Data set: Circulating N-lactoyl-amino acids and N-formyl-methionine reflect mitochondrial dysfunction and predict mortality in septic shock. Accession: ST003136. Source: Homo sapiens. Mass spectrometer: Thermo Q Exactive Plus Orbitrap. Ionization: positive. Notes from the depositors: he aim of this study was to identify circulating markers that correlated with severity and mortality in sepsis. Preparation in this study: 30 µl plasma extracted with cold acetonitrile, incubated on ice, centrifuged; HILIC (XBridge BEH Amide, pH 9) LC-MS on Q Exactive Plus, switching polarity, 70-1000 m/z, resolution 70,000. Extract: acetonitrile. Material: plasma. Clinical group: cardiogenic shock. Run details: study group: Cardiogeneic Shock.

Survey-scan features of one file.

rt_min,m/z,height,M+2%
2.14,496.310,2.7e5,-
2.14,401.262,1.4e5,-
2.14,696.437,9.9e4,-
2.14,443.775,8.8e4,-
2.14,250.093,6.0e4,-
2.14,603.534,5.8e4,-
2.14,481.348,5.7e4,-
2.14,333.144,4.1e4,-
2.14,904.825,3.8e4,-
2.14,167.082,3.4e4,-
2.16,104.071,3.2e5,-
2.16,652.410,1.4e5,-
2.16,126.895,1.3e5,-
2.16,880.590,8.1e4,-
2.16,824.484,3.4e4,-
2.16,594.485,3.4e4,-
2.18,379.750,7.1e4,-
2.18,781.459,5.7e4,-
2.18,194.104,4.9e4,-
2.20,357.235,1.5e5,-
2.20,123.047,6.8e4,-
2.20,175.050,6.4e4,-
2.20,620.230,5.5e4,-
2.20,598.316,5.3e4,-
2.20,659.290,5.3e4,-
2.20,590.322,4.7e4,-
2.20,172.152,3.3e4,-
2.22,307.201,3.6e5,-
2.22,164.074,2.7e5,-
2.22,570.356,2.3e5,-
2.22,465.286,1.8e5,-
2.22,445.288,1.1e5,-
2.22,172.072,6.3e4,-
2.22,417.319,5.0e4,-
2.22,167.074,4.9e4,-
2.22,240.159,4.4e4,-
2.22,575.503,4.0e4,-
2.22,329.183,3.7e4,-
2.22,176.058,3.6e4,-
2.22,290.269,3.6e4,-
2.24,496.291,1.1e5,-
2.24,399.748,8.4e4,-
2.24,401.763,7.8e4,-
2.24,549.375,6.4e4,-
2.24,524.412,5.3e4,-
2.24,121.028,4.7e4,-
2.24,118.068,4.3e4,-
2.24,140.871,4.0e4,-
2.26,526.377,4.3e5,-
2.26,423.275,1.3e5,-
2.26,520.299,1.1e5,-
2.26,115.050,5.1e4,-
2.26,81.053,4.4e4,-
2.26,230.175,3.7e4,-
2.28,547.358,5.1e5,-
2.28,177.066,3.4e5,-
2.28,180.065,3.3e5,-
2.28,130.159,2.6e5,-
2.28,443.272,1.9e5,-
2.28,528.309,1.9e5,-
2.28,511.359,1.8e5,-
2.28,104.107,1.8e5,-
2.28,566.321,1.6e5,-
2.28,100.112,1.5e5,-
2.28,658.286,1.3e5,-
2.28,508.340,1.2e5,-
2.28,520.380,1.1e5,-
2.28,476.277,1.1e5,-
2.28,365.254,1.0e5,-
2.28,128.071,9.9e4,-
2.28,465.787,9.3e4,-
2.28,509.312,8.7e4,-
2.28,455.295,8.4e4,-
2.28,467.302,8.0e4,-
2.28,238.118,7.9e4,-
2.28,154.063,7.5e4,-
2.28,510.393,7.5e4,-
2.28,196.060,7.2e4,-
2.28,305.186,6.7e4,-
2.28,487.800,6.5e4,-
2.28,172.097,5.7e4,-
2.28,661.989,5.6e4,-
2.28,520.392,5.6e4,-
2.28,438.297,5.0e4,-
2.28,489.314,4.9e4,-
2.28,522.396,4.8e4,-
2.28,212.164,4.8e4,-
2.28,217.107,4.1e4,-
2.28,282.191,3.5e4,-
2.28,442.352,3.5e4,-
2.30,130.086,9.2e5,-
2.30,136.039,4.5e5,-
2.30,169.097,2.5e5,-
2.30,991.672,2.4e5,18
2.30,243.134,8.2e4,-
2.30,582.423,7.8e4,-
2.30,112.076,5.3e4,-
2.30,184.116,4.9e4,-
2.30,127.050,4.5e4,-
2.30,495.973,4.0e4,-
